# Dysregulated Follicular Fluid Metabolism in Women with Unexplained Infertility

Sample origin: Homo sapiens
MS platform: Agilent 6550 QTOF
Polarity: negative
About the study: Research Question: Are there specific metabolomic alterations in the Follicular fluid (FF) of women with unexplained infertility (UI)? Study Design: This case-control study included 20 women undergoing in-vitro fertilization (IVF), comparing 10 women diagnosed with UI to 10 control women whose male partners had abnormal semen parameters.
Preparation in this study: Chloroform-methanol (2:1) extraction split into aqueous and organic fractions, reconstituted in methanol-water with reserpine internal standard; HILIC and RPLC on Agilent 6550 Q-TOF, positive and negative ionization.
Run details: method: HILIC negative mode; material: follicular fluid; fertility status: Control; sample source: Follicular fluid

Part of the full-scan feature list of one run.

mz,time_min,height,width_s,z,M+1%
951.0003,19.74,6.1e2,53,-,-
152.0310,19.74,4.8e2,22,-,-
433.1647,19.78,8.6e2,159,-,-
737.5240,19.78,7.6e2,87,-,-
192.9850,19.78,7.2e2,39,-,-
349.0797,19.78,5.7e2,32,-,-
850.6493,19.87,1.4e3,152,-,-
424.0873,19.87,1.0e3,116,-,-
442.0990,19.87,9.0e2,27,-,-
790.9988,19.87,7.5e2,39,-,-
759.0118,19.87,6.9e2,32,-,-
270.7922,19.87,6.7e2,65,-,-
889.0091,19.87,6.6e2,66,-,-
635.0096,19.87,6.1e2,14,-,-
727.0137,19.87,6.0e2,29,-,-
965.0284,19.87,5.5e2,19,-,-
720.9951,19.91,9.2e2,41,-,-
217.0220,19.91,8.8e2,113,-,-
479.1666,19.91,7.5e2,54,-,-
807.0122,19.91,7.4e2,26,-,-
431.0799,19.91,6.5e2,34,-,-
557.0037,19.91,6.2e2,39,-,-
573.2416,19.91,6.0e2,61,-,-
899.0217,19.91,5.5e2,22,-,-
597.0565,19.91,5.4e2,20,-,-
367.0457,19.91,5.1e2,20,-,-
327.1899,19.93,1.2e3,15,-,-
637.0033,19.93,8.0e2,37,-,-
765.0094,19.93,7.1e2,14,-,-
589.0046,19.93,7.1e2,31,-,-
710.9987,19.93,7.0e2,39,-,-
825.0106,19.93,7.0e2,31,-,-
809.0085,19.93,6.7e2,118,-,-
526.9846,19.93,6.1e2,22,-,-
803.0156,19.93,5.9e2,19,-,-
556.2100,19.93,5.8e2,52,-,-
486.1815,19.93,4.7e2,30,-,-
823.6165,19.97,9.4e2,115,-,-
304.0558,19.97,7.8e2,103,-,-
612.9927,19.97,7.2e2,36,-,-
945.0226,19.97,7.1e2,20,-,-
499.1574,19.97,6.8e2,37,-,-
218.9603,19.97,5.6e2,15,-,-
793.5831,19.97,5.2e2,33,-,-
368.2397,20.06,1.2e3,225,-,-
666.9966,20.06,8.7e2,44,-,-
717.0026,20.06,8.5e2,160,-,-
658.9842,20.06,7.6e2,23,-,-
370.1119,20.06,6.8e2,23,-,-
891.0140,20.06,6.4e2,121,-,-
432.1324,20.06,6.1e2,22,-,-
403.1309,20.06,5.2e2,22,-,-
217.0197,20.11,7.9e2,30,-,-
514.2002,20.11,7.7e2,93,-,-
735.4446,20.11,7.5e2,163,-,-
266.7977,20.11,5.8e2,59,-,-
449.1660,20.13,7.6e2,166,-,-
649.0080,20.13,7.5e2,78,-,-
138.0164,20.13,6.9e2,128,-,-
457.3088,20.13,6.7e2,47,-,-
318.0868,20.13,6.5e2,24,-,-
902.9990,20.13,6.2e2,15,-,-
915.0202,20.13,6.0e2,23,-,-
323.0998,20.13,5.9e2,59,-,-
182.9845,20.16,1.2e3,142,-,-
542.1961,20.16,1.1e3,178,-,-
860.9970,20.16,8.7e2,37,-,-
575.0005,20.16,8.2e2,129,-,-
753.0020,20.16,7.8e2,79,-,-
370.1159,20.16,7.4e2,59,-,-
626.9975,20.16,5.9e2,42,-,-
481.1256,20.24,6.8e2,67,-,-
442.0932,20.24,6.1e2,33,-,-
822.6193,20.29,1.0e3,116,-,-
835.6324,20.29,9.9e2,92,-,-
323.0704,20.29,8.2e2,86,-,-
149.9919,20.29,6.3e2,28,-,-
510.9965,20.29,6.2e2,75,-,-
362.1309,20.33,1.3e3,220,-,-
819.0080,20.42,1.3e3,149,-,-
323.0227,20.42,7.8e2,24,-,-
528.2150,20.42,7.5e2,151,-,-
728.9966,20.46,1.3e3,24,-,-
704.9985,20.46,1.3e3,73,-,-
473.1640,20.46,1.2e3,298,-,-
722.9933,20.46,1.2e3,130,-,-
921.0048,20.46,9.9e2,22,-,-
562.9879,20.50,1.4e3,30,-,-
584.9895,20.50,1.3e3,16,-,-
401.1259,20.50,1.2e3,218,-,-
622.9935,20.50,1.2e3,120,-,-
779.0040,20.50,1.1e3,78,-,-
639.0019,20.50,1.1e3,86,-,-
588.9920,20.50,1.1e3,57,-,-
869.0035,20.50,1.0e3,51,-,-
128.9958,20.50,8.4e2,19,-,-
546.9884,20.57,1.6e3,36,-,-
596.9906,20.57,1.5e3,78,-,-
660.9974,20.57,1.5e3,56,-,-
602.9926,20.57,1.5e3,52,-,-
